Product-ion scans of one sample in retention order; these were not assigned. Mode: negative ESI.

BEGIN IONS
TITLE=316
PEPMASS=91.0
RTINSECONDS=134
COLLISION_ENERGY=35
62.0 43
62.1 39
62.1 45
68.7 40
70.5 48
75.6 40
87.7 100
END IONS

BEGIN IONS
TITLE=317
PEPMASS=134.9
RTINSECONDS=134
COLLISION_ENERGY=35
89.0 1
134.9 100
END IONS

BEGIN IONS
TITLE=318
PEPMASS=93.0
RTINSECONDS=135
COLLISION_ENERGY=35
52.9 5
59.2 6
61.9 5
66.0 100
68.6 6
70.4 5
70.6 5
77.2 5
83.2 5
85.5 6
87.7 14
87.7 12
88.5 6
91.2 5
92.9 11
93.0 10
93.0 14
END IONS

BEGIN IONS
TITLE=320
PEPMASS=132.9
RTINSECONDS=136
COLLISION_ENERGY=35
132.9 100
END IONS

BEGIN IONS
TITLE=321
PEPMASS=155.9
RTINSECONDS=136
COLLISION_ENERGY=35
58.0 89
155.9 100
END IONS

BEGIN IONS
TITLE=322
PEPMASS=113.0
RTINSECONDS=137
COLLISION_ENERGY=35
69.0 100
113.0 6
END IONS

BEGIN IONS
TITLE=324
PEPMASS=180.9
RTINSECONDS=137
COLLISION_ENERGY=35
58.0 80
60.0 8
114.9 12
116.9 63
136.9 2
137.9 4
180.8 5
180.9 100
END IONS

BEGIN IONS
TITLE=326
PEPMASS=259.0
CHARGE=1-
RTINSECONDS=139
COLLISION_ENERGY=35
58.0 19
63.0 10
84.9 13
102.9 18
146.9 31
148.9 14
155.0 100
157.9 50
159.9 62
169.0 20
175.0 53
189.0 36
190.9 9
195.0 61
220.8 11
221.8 91
222.8 20
223.8 52
END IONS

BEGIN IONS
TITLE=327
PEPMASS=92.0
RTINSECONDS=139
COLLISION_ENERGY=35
52.4 25
54.0 27
54.8 23
54.9 30
55.0 25
62.8 31
63.6 29
65.0 43
66.0 55
70.6 29
77.8 25
87.6 27
87.7 100
91.9 32
91.9 37
END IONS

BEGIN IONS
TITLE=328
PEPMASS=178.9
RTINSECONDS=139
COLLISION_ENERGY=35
58.0 51
85.0 3
114.9 51
115.9 1
135.9 4
178.8 7
178.9 100
END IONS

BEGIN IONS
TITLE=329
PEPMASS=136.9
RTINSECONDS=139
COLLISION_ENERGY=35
91.0 1
93.0 4
136.9 100
137.0 2
END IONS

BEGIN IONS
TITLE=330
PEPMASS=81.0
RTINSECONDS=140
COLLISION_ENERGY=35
54.8 14
57.0 16
70.5 15
77.7 14
79.0 16
80.9 100
81.0 18
81.0 28
END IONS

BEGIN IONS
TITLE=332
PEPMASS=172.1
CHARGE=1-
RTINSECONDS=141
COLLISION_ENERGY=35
131.1 2
156.1 57
157.1 6
172.1 100
END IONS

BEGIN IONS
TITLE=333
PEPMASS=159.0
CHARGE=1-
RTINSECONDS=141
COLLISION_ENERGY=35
58.0 28
60.0 7
69.0 9
87.0 7
103.0 60
104.0 7
113.0 7
115.0 3
131.0 100
132.0 13
159.0 4
END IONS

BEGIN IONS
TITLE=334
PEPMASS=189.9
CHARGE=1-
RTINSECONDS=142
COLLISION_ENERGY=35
62.0 5
87.9 8
102.0 100
102.9 87
102.9 23
103.9 13
117.9 9
118.9 8
143.9 23
145.9 70
146.9 15
161.9 9
189.9 2
END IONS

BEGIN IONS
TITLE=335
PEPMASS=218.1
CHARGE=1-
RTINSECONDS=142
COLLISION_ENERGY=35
156.1 21
172.1 100
173.1 7
END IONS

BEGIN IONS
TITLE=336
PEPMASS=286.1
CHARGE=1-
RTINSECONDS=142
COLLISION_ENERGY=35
69.0 78
113.0 100
END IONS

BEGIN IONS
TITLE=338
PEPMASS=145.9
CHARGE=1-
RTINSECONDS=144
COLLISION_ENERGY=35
58.0 23
62.0 9
87.9 17
89.9 2
90.9 2
102.0 38
102.9 18
102.9 100
102.9 11
103.9 8
105.9 3
117.9 4
118.9 4
119.9 5
123.9 7
145.9 6
END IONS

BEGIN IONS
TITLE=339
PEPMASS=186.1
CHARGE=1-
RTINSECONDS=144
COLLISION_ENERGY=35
58.0 2
62.0 29
66.0 16
69.0 3
102.9 2
113.0 4
122.9 2
125.1 13
139.9 10
139.9 5
140.9 7
142.9 3
155.9 2
156.1 35
157.1 4
157.9 2
157.9 4
186.1 100
END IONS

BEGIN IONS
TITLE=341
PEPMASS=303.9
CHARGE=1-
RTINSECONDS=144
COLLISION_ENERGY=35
62.0 2
87.0 3
87.7 2
102.0 12
102.9 4
103.0 20
115.0 6
131.0 100
145.9 24
159.0 86
159.8 5
189.9 6
203.9 4
247.9 6
259.9 3
END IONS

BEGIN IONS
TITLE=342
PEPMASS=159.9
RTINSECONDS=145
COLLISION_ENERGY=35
58.0 74
60.0 20
69.0 3
87.0 2
88.0 2
103.0 18
104.0 20
105.0 13
113.0 2
131.0 35
132.0 41
133.0 34
159.8 2
159.9 100
160.0 2
END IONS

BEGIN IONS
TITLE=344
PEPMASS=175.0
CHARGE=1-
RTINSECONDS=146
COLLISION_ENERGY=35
62.0 95
95.9 3
103.9 7
119.0 36
129.1 5
131.0 2
147.0 100
147.0 3
148.0 2
148.0 16
158.1 4
175.0 9
END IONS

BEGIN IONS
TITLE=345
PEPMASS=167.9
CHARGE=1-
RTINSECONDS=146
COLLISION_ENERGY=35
58.0 50
60.0 4
62.0 7
66.0 3
69.0 7
87.7 4
91.9 5
122.9 3
123.9 100
132.9 47
167.8 5
168.0 2
END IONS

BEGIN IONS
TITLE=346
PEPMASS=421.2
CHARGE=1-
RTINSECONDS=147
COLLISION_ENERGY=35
81.0 100
421.2 18
END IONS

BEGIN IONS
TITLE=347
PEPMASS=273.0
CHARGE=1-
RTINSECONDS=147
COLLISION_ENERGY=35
87.7 2
91.9 2
103.0 17
115.0 4
131.0 96
159.0 100
273.0 4
END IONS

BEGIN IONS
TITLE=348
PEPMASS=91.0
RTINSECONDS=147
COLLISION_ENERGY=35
50.2 65
51.5 60
51.8 64
57.3 71
58.4 68
60.0 74
62.3 79
67.2 67
70.4 100
70.4 79
72.0 85
72.9 72
81.1 78
83.7 83
85.2 83
87.7 84
87.7 89
END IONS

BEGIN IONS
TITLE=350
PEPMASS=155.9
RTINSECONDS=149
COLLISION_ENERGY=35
58.0 98
155.9 100
END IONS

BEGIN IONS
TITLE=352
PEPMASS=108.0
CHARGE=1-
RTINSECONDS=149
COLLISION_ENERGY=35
62.0 100
94.9 7
95.9 9
END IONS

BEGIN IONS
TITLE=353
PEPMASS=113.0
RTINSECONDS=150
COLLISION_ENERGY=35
69.0 100
113.0 6
END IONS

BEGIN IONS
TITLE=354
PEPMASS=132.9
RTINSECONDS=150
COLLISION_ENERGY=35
132.9 100
END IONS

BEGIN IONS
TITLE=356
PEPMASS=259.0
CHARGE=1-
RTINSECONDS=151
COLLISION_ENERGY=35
58.0 18
69.0 11
84.9 16
91.9 10
102.9 18
146.9 26
148.9 13
155.0 100
157.9 51
159.9 64
169.0 24
175.0 59
189.0 46
195.0 75
221.8 83
222.8 19
223.8 46
259.0 13
END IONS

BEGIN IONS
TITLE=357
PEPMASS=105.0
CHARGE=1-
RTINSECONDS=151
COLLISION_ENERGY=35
59.0 100
64.0 7
65.0 9
87.7 2
105.0 7
END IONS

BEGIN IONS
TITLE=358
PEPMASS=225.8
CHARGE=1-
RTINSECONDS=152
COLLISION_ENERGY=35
58.0 3
59.0 4
91.9 3
123.9 30
125.9 100
126.9 13
127.9 29
137.9 3
180.8 3
181.0 9
182.0 2
225.8 55
226.1 4
END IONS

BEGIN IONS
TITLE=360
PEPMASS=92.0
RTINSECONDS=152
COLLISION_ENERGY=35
50.2 13
52.1 15
61.2 17
62.2 15
65.0 21
65.5 14
66.0 100
68.9 15
68.9 14
70.2 17
70.6 18
72.4 14
75.1 16
77.3 16
87.7 33
87.7 18
92.1 17
END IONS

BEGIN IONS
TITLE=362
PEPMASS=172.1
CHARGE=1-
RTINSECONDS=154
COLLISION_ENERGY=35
131.1 2
156.1 54
157.1 6
172.1 100
END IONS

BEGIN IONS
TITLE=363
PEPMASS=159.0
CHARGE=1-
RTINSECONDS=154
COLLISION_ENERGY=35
58.0 31
60.0 8
69.0 10
87.0 6
103.0 60
104.0 8
113.0 7
115.0 3
131.0 100
132.0 14
159.0 4
END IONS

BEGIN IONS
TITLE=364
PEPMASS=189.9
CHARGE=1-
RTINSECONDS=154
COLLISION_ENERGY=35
62.0 7
87.9 11
102.0 100
102.9 94
102.9 28
103.9 16
104.9 2
117.9 11
118.9 8
123.9 3
143.9 28
145.9 85
146.9 18
146.9 2
161.9 11
189.9 2
END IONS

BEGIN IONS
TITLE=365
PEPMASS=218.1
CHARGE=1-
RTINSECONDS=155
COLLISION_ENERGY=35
156.1 21
172.1 100
173.1 7
END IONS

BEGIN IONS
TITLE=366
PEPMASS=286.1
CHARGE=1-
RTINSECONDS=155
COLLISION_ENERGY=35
69.0 82
113.0 100
END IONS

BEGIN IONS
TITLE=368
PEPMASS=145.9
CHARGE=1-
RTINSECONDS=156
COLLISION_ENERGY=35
58.0 25
62.0 8
83.0 2
87.9 19
89.9 3
101.1 3
102.0 39
102.0 4
102.9 16
102.9 100
102.9 10
103.9 8
105.9 3
117.9 4
118.9 4
119.9 4
123.9 8
145.9 5
END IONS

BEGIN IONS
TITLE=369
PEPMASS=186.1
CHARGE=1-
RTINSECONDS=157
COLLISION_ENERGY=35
58.0 2
62.0 35
66.0 16
69.0 2
102.9 2
113.0 4
122.9 2
125.1 12
139.9 9
139.9 5
140.9 7
142.9 2
155.9 3
156.1 38
157.1 4
157.9 2
157.9 4
186.1 100
END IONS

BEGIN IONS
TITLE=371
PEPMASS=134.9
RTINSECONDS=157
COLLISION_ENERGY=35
89.0 1
134.9 100
END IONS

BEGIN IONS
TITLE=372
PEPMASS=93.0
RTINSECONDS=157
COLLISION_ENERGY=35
50.8 2
54.9 2
55.0 2
56.5 2
63.0 3
65.0 4
66.0 100
70.5 3
73.8 2
80.0 2
87.7 6
92.9 4
93.0 4
93.0 7
END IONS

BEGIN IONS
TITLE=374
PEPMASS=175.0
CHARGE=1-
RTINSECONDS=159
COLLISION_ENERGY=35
62.0 89
95.9 3
96.0 3
103.9 6
119.0 35
119.0 3
129.1 3
131.0 2
147.0 100
147.0 7
148.0 16
158.1 5
175.0 10
END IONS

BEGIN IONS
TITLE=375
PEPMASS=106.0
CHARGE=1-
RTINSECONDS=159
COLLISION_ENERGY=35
55.0 1
56.2 1
59.0 2
60.0 4
62.2 1
64.0 12
65.0 13
66.0 1
67.9 1
69.4 1
80.9 1
87.0 1
87.7 2
87.7 3
91.9 1
97.5 1
106.0 67
106.0 100
END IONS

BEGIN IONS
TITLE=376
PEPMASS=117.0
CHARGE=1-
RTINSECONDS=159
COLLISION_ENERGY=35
59.0 8
73.0 100
74.0 2
75.0 3
87.7 4
99.0 11
99.9 3
105.0 3
116.9 15
116.9 8
117.0 22
117.1 4
END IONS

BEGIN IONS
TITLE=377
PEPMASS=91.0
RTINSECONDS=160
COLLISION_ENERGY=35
50.7 42
53.2 50
55.0 46
62.0 54
62.1 48
70.1 51
87.7 70
87.7 100
87.7 89
END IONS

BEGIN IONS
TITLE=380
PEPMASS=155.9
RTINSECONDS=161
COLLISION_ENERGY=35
58.0 89
155.9 100
END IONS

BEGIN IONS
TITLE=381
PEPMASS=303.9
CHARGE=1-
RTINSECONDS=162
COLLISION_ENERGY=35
62.0 2
87.0 3
91.9 3
102.0 13
102.9 6
103.0 20
115.0 6
131.0 100
145.9 22
159.0 74
159.8 4
189.9 6
203.9 3
247.9 5
259.9 3
END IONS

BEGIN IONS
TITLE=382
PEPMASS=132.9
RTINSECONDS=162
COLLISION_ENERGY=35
132.9 100
END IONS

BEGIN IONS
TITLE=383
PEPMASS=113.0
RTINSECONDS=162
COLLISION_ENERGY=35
69.0 100
113.0 6
END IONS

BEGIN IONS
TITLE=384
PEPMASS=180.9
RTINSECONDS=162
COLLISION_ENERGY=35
58.0 78
60.0 8
80.9 2
83.0 2
92.9 2
114.9 12
116.9 61
136.9 2
137.9 3
180.8 9
180.9 100
END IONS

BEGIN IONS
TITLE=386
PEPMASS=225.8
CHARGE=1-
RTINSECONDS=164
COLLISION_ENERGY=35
58.0 2
59.0 3
85.0 2
123.9 28
125.9 100
126.9 10
127.9 27
137.9 2
141.9 2
180.8 3
181.0 8
182.0 4
225.8 41
226.1 3
END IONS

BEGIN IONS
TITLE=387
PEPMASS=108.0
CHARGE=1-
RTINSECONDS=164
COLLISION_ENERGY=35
62.0 100
94.9 8
95.9 9
END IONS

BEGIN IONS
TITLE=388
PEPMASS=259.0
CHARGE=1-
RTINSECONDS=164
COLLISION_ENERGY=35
58.0 19
69.0 12
84.9 35
102.9 23
146.9 37
148.9 18
155.0 99
157.9 56
159.9 60
169.0 19
175.0 49
189.0 31
190.9 13
195.0 73
220.8 17
221.8 100
222.8 18
223.8 60
END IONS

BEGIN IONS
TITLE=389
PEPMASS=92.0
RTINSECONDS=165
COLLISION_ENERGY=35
62.1 14
66.0 100
66.8 14
72.5 12
75.7 15
78.7 14
87.7 26
87.7 33
END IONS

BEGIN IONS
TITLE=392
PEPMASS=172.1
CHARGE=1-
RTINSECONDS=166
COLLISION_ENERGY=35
131.1 2
145.0 1
156.1 49
157.1 5
172.1 100
END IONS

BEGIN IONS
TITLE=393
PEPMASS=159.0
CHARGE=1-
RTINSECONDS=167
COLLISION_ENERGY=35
58.0 28
60.0 7
69.0 10
87.0 8
103.0 64
104.0 8
113.0 7
115.0 4
131.0 100
132.0 14
159.0 4
END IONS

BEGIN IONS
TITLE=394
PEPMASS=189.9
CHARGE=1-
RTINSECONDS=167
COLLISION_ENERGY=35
62.0 7
87.9 11
102.0 100
102.9 89
102.9 30
103.9 16
117.9 9
118.9 7
123.9 2
143.9 27
145.9 74
146.9 17
161.9 11
189.9 2
END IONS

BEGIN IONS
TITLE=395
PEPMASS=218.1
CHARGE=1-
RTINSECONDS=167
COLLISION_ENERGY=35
156.1 19
172.1 100
173.1 8
END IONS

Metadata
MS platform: Thermo Q Exactive Orbitrap
Study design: Retinal metabolite changes in transgenic Xenopus laevis after optic nerve crush injury, compared with sham surgery and uninjured contralateral controls. Retinas were sampled 12 and 27 days after injury, with pooled retinas per sample.
Sample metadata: run type: blank
Project: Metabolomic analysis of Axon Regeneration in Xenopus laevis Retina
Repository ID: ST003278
